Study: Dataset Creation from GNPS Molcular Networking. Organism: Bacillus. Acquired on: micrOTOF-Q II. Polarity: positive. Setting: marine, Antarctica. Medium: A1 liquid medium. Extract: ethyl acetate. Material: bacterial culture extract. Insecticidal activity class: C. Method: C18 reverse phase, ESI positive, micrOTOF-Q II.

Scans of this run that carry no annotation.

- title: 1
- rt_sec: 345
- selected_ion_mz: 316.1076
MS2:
95.0712 [366], 109.0784 [374], 123.0783 [664], 132.0764 [412], 144.0883 [557]
152.1074 [374], 269.1004 [466], 270.1329 [802], 272.1009 [420], 279.1818 [420]
281.1524 [435], 285.1107 [382], 287.1475 [405], 296.1088 [412], 298.1206 [603]
299.1154 [756], 300.1565 [725], 314.1457 [1000]

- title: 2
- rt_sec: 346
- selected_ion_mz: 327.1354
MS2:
96.0389 [430], 98.0521 [575], 100.0763 [1000], 107.0432 [684], 112.0203 [363]
119.0579 [337], 122.0613 [347], 124.1079 [497], 136.0826 [321], 154.0717 [399]
275.0793 [430], 284.1408 [352], 291.0797 [300], 299.1440 [492], 308.1270 [352]
309.1188 [435], 310.1525 [321], 325.1522 [295]

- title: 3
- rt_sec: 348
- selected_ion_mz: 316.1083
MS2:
100.0779 [142], 102.0886 [588], 107.0612 [158], 110.0518 [145], 113.0508 [158]
114.0871 [181], 115.0532 [158], 190.9835 [145], 253.0986 [142], 270.1264 [155]
272.0928 [809], 273.0911 [228], 282.1043 [188], 297.1299 [366], 298.1757 [251]
299.1064 [1000], 300.0859 [423], 314.1337 [442]

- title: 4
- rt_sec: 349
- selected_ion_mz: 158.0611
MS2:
89.0316 [146], 98.0888 [530], 99.0759 [1000], 100.0837 [166], 116.1026 [178]
130.0646 [146], 154.9842 [170]

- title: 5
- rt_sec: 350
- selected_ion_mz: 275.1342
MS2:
94.0619 [72], 103.0598 [132], 107.0651 [140], 111.0403 [75], 115.0648 [125]
116.0452 [63], 117.0684 [513], 118.0737 [84], 121.0202 [78], 130.0700 [145]
143.0707 [255], 144.0797 [465], 256.1167 [72], 257.1331 [103], 259.1448 [145]
260.1129 [60], 273.1682 [88], 275.1359 [1000]

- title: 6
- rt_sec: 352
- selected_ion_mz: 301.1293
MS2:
98.0209 [40], 103.0536 [102], 108.0589 [33], 115.0500 [69], 116.0530 [28]
117.0588 [49], 130.0641 [671], 131.0707 [76], 142.0621 [26], 144.0749 [51]
170.0555 [31], 267.1054 [51], 282.0991 [34], 283.1756 [298], 284.1045 [468]
285.1213 [1000], 286.1148 [71], 299.1638 [48]

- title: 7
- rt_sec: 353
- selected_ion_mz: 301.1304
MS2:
103.0548 [119], 106.0544 [34], 115.0529 [209], 117.0649 [35], 128.0493 [61]
130.0653 [1000], 131.0646 [101], 136.0617 [79], 143.0775 [61], 144.0767 [82]
170.0582 [35], 195.0898 [72], 267.1060 [42], 283.1790 [229], 284.1024 [556]
285.1217 [878], 286.1293 [36], 299.1341 [51]

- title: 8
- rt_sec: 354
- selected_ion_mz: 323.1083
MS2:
98.0597 [333], 105.0683 [500], 112.0857 [356], 115.0585 [460], 120.0670 [293]
132.0836 [328], 133.0310 [305], 178.0771 [287], 262.0928 [368], 263.1102 [333]
275.1131 [477], 277.1223 [414], 278.1395 [1000], 298.0940 [276], 304.1424 [379]
307.1194 [667], 317.1305 [287], 321.1462 [540]

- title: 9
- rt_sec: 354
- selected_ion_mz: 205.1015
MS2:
91.0489 [184], 92.0514 [125], 103.0530 [862], 104.0582 [83], 105.0658 [97]
107.0611 [49], 109.0948 [43], 114.0434 [85], 115.0629 [151], 116.0495 [48]
117.0558 [132], 120.0775 [1000], 121.0789 [69], 131.0704 [39], 132.0794 [89]
143.0687 [55], 153.0965 [36], 162.0561 [36]

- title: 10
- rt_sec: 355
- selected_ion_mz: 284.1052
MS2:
94.0599 [237], 103.0599 [263], 108.0518 [227], 110.0744 [242], 115.0573 [384]
119.0613 [202], 121.0620 [242], 125.0537 [202], 127.9930 [288], 130.0642 [1000]
133.0839 [202], 150.0723 [263], 255.1112 [692], 258.1160 [434], 267.0510 [242]
268.0922 [268], 269.1231 [333], 282.1235 [651]

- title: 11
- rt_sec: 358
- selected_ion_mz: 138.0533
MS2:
94.0237 [363], 94.1298 [198], 96.0389 [1000], 97.0455 [450], 112.0337 [428]
120.0439 [725], 121.0863 [231]

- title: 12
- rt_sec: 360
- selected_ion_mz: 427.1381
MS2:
105.0682 [626], 121.0639 [202], 137.0479 [206], 299.1624 [206], 302.1522 [219]
310.0989 [313], 315.0666 [356], 335.1581 [361], 340.1156 [215], 363.1133 [206]
364.1634 [271], 382.1429 [1000], 399.1422 [983], 406.2223 [210], 407.1617 [528]
408.1290 [232], 425.2406 [391], 427.1436 [652]

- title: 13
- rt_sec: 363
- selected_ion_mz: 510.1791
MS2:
257.0744 [87], 261.1307 [164], 265.0892 [93], 275.1348 [103], 282.1427 [115]
283.0984 [222], 284.0755 [86], 287.1350 [328], 296.0452 [358], 314.0562 [215]
315.1028 [110], 316.1042 [1000], 332.0560 [129], 357.1389 [109], 449.0983 [100]
464.2086 [151], 482.1739 [334], 508.2188 [115]

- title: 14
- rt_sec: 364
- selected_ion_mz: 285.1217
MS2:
107.0783 [47], 108.0515 [52], 109.0806 [36], 115.0528 [155], 117.0610 [77]
128.0626 [41], 130.0639 [78], 132.0569 [41], 138.0621 [43], 140.0499 [39]
155.0578 [39], 255.1134 [160], 256.1076 [57], 258.1633 [65], 266.1230 [51]
269.1223 [304], 283.1069 [60], 285.1203 [1000]

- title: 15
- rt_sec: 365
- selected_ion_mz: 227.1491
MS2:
91.0525 [365], 97.0611 [434], 100.0705 [906], 105.0646 [532], 107.0619 [350]
109.0804 [379], 110.9346 [320], 113.0693 [1000], 114.0579 [399], 115.0574 [759]
122.0616 [374], 123.0827 [340], 128.0539 [325], 141.0566 [350], 154.0648 [542]
169.0638 [443], 181.0875 [419], 182.0825 [547]

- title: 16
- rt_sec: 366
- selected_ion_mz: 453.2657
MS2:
113.0756 [945], 114.0873 [403], 122.0742 [597], 130.0648 [276], 227.1435 [552]
258.1056 [287], 266.1225 [702], 272.1223 [282], 292.1563 [321], 325.1276 [271]
331.1549 [453], 350.2267 [276], 353.3455 [271], 364.1541 [321], 411.0831 [276]
435.1970 [1000], 438.0928 [271], 451.2154 [558]

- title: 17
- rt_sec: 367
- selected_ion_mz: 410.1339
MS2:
118.0764 [84], 123.0793 [441], 278.0972 [1000], 280.0895 [118], 282.1187 [111]
305.1097 [79], 319.2570 [79], 327.1245 [117], 328.1553 [71], 345.0746 [224]
346.0835 [74], 347.1815 [84], 350.1627 [97], 391.1725 [199], 392.1611 [80]
393.1771 [78], 394.1633 [70], 408.1761 [167]

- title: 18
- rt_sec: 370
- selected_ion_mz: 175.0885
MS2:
85.8996 [104], 101.0354 [184], 102.0407 [227], 103.0510 [1000], 104.0564 [288]
104.1040 [190], 104.8828 [49], 105.0500 [184], 106.0192 [80], 114.0236 [233]
117.0518 [521], 118.0668 [221], 120.0729 [417], 121.0651 [135], 130.0642 [270]
134.0644 [460], 159.1650 [196]

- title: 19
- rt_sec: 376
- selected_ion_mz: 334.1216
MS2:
94.0623 [98], 108.0607 [79], 109.0581 [80], 113.0386 [87], 114.0354 [94]
115.0455 [100], 117.0632 [83], 123.0930 [75], 130.0615 [308], 142.0640 [89]
144.0780 [100], 270.1236 [1000], 271.1269 [288], 272.1257 [107], 315.1587 [337]
316.1712 [206], 317.2183 [75], 318.1679 [90]

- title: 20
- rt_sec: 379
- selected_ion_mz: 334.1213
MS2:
107.0574 [101], 110.0669 [135], 113.0313 [187], 115.0521 [150], 117.0643 [106]
121.0600 [140], 130.0624 [326], 144.0771 [240], 146.0554 [69], 270.1225 [1000]
271.1235 [284], 272.1360 [84], 291.1262 [93], 297.1519 [77], 315.1655 [326]
316.1654 [125], 317.1260 [66], 332.1562 [79]

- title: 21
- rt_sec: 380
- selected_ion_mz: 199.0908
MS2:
98.0561 [140], 103.0554 [70], 107.0571 [90], 108.0798 [77], 112.0748 [1000]
113.0744 [61], 117.0712 [80], 119.0490 [63], 126.0460 [215], 127.0510 [495]
128.0514 [365], 129.0508 [75], 145.0661 [67], 153.0568 [66], 154.0651 [243]
155.0614 [387], 181.0807 [198], 182.0845 [60]

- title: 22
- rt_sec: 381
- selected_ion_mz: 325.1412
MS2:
91.0492 [104], 103.0503 [99], 117.0704 [239], 118.0605 [331], 119.0325 [197]
123.0837 [130], 130.0636 [943], 131.0653 [134], 136.0604 [1000], 137.0647 [96]
143.0644 [114], 144.0806 [296], 172.0709 [101], 280.1252 [95], 291.0807 [171]
305.1072 [165], 308.1204 [125], 323.1699 [220]

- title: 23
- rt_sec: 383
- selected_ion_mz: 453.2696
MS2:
86.0580 [82], 94.0612 [78], 96.0420 [123], 97.0658 [70], 111.0900 [286]
113.0695 [90], 114.0840 [1000], 115.0926 [100], 124.1101 [729], 125.0698 [223]
126.0533 [86], 126.1295 [203], 136.1103 [373], 137.1162 [63], 153.1375 [609]
181.1358 [138], 227.1416 [417], 228.1437 [163]

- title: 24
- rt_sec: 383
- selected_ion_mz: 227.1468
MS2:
86.0514 [459], 97.0433 [211], 98.0460 [190], 106.0614 [120], 108.0855 [88]
109.0573 [116], 111.0908 [95], 114.0688 [1000], 115.0570 [140], 121.0811 [127]
124.1147 [116], 125.0693 [170], 126.1257 [175], 136.1139 [445], 143.0804 [302]
153.1382 [520], 181.1353 [277], 199.1397 [250]

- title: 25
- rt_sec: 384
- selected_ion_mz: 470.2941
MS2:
86.0546 [25], 111.0905 [21], 114.0789 [128], 115.0923 [25], 124.1127 [75]
126.1291 [26], 130.0638 [1000], 131.0688 [134], 132.0813 [27], 136.1163 [35]
153.1402 [61], 181.1292 [29], 227.1384 [139], 244.1102 [21]

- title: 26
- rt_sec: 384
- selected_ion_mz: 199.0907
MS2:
103.0509 [116], 112.0741 [212], 115.0559 [63], 117.0550 [130], 119.0509 [89]
126.0448 [276], 127.0535 [835], 128.0491 [795], 129.0479 [313], 130.0601 [112]
145.0620 [203], 146.0587 [169], 153.0588 [259], 154.0642 [763], 155.0630 [1000]
156.0663 [81], 181.0780 [460], 182.0792 [79]

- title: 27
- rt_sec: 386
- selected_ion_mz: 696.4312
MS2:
153.1394 [78], 181.1366 [100], 227.1474 [160], 228.1473 [29], 453.2715 [1000]
454.2735 [337], 455.2748 [51]

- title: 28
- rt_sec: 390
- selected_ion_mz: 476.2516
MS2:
91.0503 [249], 92.0545 [193], 114.0477 [193], 120.0795 [554], 130.0428 [341]
136.0605 [337], 149.0545 [209], 157.0887 [197], 229.1139 [209], 249.1303 [1000]
276.0602 [209], 290.1466 [908], 295.0514 [233], 299.1167 [197], 301.1139 [257]
365.1416 [189], 401.2014 [189], 450.2596 [209]

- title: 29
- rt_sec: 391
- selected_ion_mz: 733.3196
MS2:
281.0599 [64], 285.0938 [113], 299.0652 [180], 300.0775 [63], 322.0804 [156]
363.1127 [94], 365.1020 [67], 367.1129 [87], 463.1138 [60], 504.1381 [106]
505.1784 [76], 506.1835 [1000], 507.1855 [815], 508.1867 [315], 509.1775 [75]
524.1928 [274], 525.1950 [155], 548.2101 [136]

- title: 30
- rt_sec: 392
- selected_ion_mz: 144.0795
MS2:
97.9950 [176], 102.0470 [176], 103.0480 [176], 112.0225 [837], 113.0279 [1000]
113.1302 [31], 115.0371 [181], 129.0417 [44]
